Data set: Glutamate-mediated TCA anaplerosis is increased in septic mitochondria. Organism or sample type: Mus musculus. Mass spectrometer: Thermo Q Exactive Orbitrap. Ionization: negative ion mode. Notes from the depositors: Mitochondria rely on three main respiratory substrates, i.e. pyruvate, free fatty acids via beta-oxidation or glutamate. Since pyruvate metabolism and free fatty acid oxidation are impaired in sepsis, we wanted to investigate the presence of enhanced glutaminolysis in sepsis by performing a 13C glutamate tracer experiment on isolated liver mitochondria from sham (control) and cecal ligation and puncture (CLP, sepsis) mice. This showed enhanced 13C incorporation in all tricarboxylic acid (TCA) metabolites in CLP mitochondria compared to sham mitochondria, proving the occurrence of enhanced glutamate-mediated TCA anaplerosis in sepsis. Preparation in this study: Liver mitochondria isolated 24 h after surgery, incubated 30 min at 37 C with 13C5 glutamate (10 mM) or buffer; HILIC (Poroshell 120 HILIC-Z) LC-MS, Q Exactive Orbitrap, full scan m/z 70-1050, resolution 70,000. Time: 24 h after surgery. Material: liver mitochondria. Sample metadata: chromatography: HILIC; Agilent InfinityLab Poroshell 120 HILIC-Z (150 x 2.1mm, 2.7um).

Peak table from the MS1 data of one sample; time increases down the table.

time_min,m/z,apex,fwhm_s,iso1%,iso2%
3.14,141.017,3.7e6,5,-,-
3.18,94.030,7.2e5,120,-,-
3.18,162.020,3.4e5,122,11,-
3.18,208.061,2.5e5,9,-,-
3.23,217.004,1.2e6,106,7,-
3.23,201.026,3.9e5,116,-,-
3.23,118.030,3.1e5,114,-,-
3.24,148.041,1.0e6,114,-,-
3.24,156.013,7.9e5,128,6,-
3.24,146.025,4.6e5,137,-,-
3.24,214.182,2.6e5,114,15,-
3.29,99.009,2.5e5,4,-,-
3.36,174.114,2.1e5,90,-,-
3.37,99.009,2.7e5,5,-,-
3.38,242.081,2.2e5,29,-,-
3.58,140.108,7.4e5,120,-,-
3.59,159.103,1.1e6,7,-,-
3.60,99.009,2.6e5,27,-,-
3.61,262.167,2.2e5,78,15,-
3.62,202.988,2.0e5,48,-,-
3.64,141.017,4.3e6,6,-,-
3.64,127.015,9.4e5,7,-,-
3.65,156.103,1.1e6,122,-,-
3.65,127.002,8.1e5,43,3,-
3.65,244.131,4.6e5,10,11,-
3.65,267.074,4.3e5,38,11,-
3.65,116.929,2.8e5,74,-,-
3.66,79.957,5.1e5,37,-,-
3.68,372.072,2.2e5,38,-,-
3.69,550.182,7.8e5,13,23,5
3.69,276.053,5.0e5,24,10,-
3.70,79.957,3.1e6,2,-,-
3.70,209.063,2.2e6,21,-,-
3.71,94.030,4.7e5,3,-,-
3.72,102.976,2.4e6,11,-,-
3.73,121.030,7.0e5,3,-,-
3.73,178.958,2.1e5,9,-,-
3.75,101.025,6.2e5,4,-,-
3.75,103.040,5.5e5,3,-,-
3.75,114.056,5.3e5,5,-,-
